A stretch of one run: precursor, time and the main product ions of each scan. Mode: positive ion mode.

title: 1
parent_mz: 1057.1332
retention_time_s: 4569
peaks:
mz: 1022.248, int: 999
mz: 1040.281, int: 958
mz: 1039.224, int: 849
mz: 1021.090, int: 159
mz: 1004.140, int: 101
mz: 789.032, int: 100
mz: 1023.378, int: 100
mz: 1011.272, int: 63
mz: 997.170, int: 62
mz: 999.347, int: 59
mz: 983.390, int: 57
mz: 535.657, int: 56
mz: 1025.151, int: 53
mz: 1001.262, int: 51
mz: 717.979, int: 44
mz: 616.928, int: 44
mz: 804.773, int: 39
mz: 689.965, int: 39
mz: 955.232, int: 38
mz: 451.698, int: 37
mz: 981.400, int: 36
mz: 770.454, int: 34
$$$$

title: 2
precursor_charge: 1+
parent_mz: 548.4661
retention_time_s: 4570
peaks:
mz: 530.617, int: 999
mz: 531.474, int: 768
mz: 490.443, int: 693
mz: 506.653, int: 200
mz: 488.263, int: 158
mz: 512.484, int: 151
mz: 532.636, int: 141
mz: 475.473, int: 134
mz: 137.163, int: 124
mz: 313.239, int: 101
mz: 437.140, int: 100
mz: 264.304, int: 89
mz: 461.388, int: 89
mz: 539.371, int: 87
mz: 521.362, int: 85
mz: 352.422, int: 73
mz: 390.264, int: 66
mz: 514.611, int: 66
mz: 280.207, int: 62
mz: 505.423, int: 57
mz: 424.518, int: 54
mz: 155.198, int: 52
$$$$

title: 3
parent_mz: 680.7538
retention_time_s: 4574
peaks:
mz: 357.392, int: 999
mz: 358.395, int: 507
mz: 356.389, int: 469
mz: 339.382, int: 20
$$$$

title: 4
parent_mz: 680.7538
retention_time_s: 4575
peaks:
mz: 357.438, int: 999
mz: 358.385, int: 513
$$$$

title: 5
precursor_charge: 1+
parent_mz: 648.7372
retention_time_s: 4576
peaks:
mz: 648.738, int: 999
mz: 648.566, int: 8
mz: 648.468, int: 7
mz: 648.519, int: 7
mz: 648.418, int: 7
mz: 648.369, int: 6
mz: 648.966, int: 6
mz: 647.721, int: 6
mz: 648.319, int: 5
mz: 648.268, int: 5
$$$$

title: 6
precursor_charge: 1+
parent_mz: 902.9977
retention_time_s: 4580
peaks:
mz: 886.038, int: 999
mz: 885.084, int: 281
mz: 603.550, int: 271
mz: 590.721, int: 88
mz: 646.791, int: 48
mz: 591.761, int: 48
mz: 601.641, int: 26
mz: 577.740, int: 26
mz: 647.857, int: 26
mz: 605.627, int: 25
$$$$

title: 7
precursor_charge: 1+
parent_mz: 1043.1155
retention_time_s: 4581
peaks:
mz: 969.086, int: 999
mz: 1025.101, int: 661
mz: 111.116, int: 577
mz: 366.656, int: 432
mz: 502.382, int: 426
mz: 727.691, int: 409
mz: 644.185, int: 396
mz: 367.683, int: 390
mz: 442.245, int: 363
mz: 267.035, int: 356
mz: 876.296, int: 356
mz: 115.974, int: 355
mz: 301.161, int: 342
mz: 127.972, int: 342
mz: 154.908, int: 336
mz: 126.104, int: 306
$$$$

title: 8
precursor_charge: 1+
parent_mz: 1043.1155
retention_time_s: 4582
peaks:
mz: 1008.133, int: 999
mz: 1026.138, int: 398
mz: 1025.149, int: 214
mz: 990.142, int: 156
mz: 1007.474, int: 80
mz: 969.127, int: 69
$$$$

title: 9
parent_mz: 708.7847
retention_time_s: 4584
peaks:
mz: 301.329, int: 999
mz: 300.326, int: 739
mz: 339.381, int: 346
mz: 302.332, int: 338
mz: 338.378, int: 227
mz: 340.384, int: 118
mz: 708.793, int: 112
mz: 329.360, int: 42
mz: 578.650, int: 36
mz: 577.647, int: 30
mz: 620.698, int: 30
mz: 330.365, int: 27
mz: 328.358, int: 23
$$$$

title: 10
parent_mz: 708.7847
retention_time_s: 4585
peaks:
mz: 301.308, int: 999
mz: 300.351, int: 776
mz: 302.304, int: 341
mz: 339.394, int: 69
mz: 338.389, int: 35
mz: 578.794, int: 25
mz: 329.387, int: 23
$$$$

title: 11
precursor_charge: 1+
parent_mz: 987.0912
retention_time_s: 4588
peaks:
mz: 987.082, int: 999
mz: 300.326, int: 80
mz: 641.861, int: 62
mz: 859.905, int: 57
mz: 267.118, int: 56
mz: 742.074, int: 56
mz: 104.130, int: 54
mz: 142.036, int: 53
mz: 382.664, int: 51
$$$$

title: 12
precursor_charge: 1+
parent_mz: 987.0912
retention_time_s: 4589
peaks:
mz: 970.118, int: 999
mz: 969.283, int: 589
mz: 687.698, int: 229
mz: 952.136, int: 93
mz: 951.178, int: 82
mz: 631.712, int: 70
mz: 929.097, int: 63
mz: 659.713, int: 53
mz: 603.469, int: 53
mz: 715.792, int: 52
mz: 689.779, int: 52
mz: 931.693, int: 49
mz: 967.688, int: 36
mz: 662.844, int: 35
mz: 577.592, int: 35
mz: 772.152, int: 34
mz: 650.877, int: 32
mz: 945.295, int: 32
mz: 955.205, int: 31
mz: 804.848, int: 31
mz: 810.227, int: 30
mz: 691.578, int: 29
$$$$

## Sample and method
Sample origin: Homo sapiens
Acquired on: LTQ Orbitrap Velos
Material: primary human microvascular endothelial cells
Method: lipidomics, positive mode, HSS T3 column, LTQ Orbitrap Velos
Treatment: icMERS-CoV infection
Time: 24 h
Extract: MPLEx chloroform phase (lipids)
Dataset: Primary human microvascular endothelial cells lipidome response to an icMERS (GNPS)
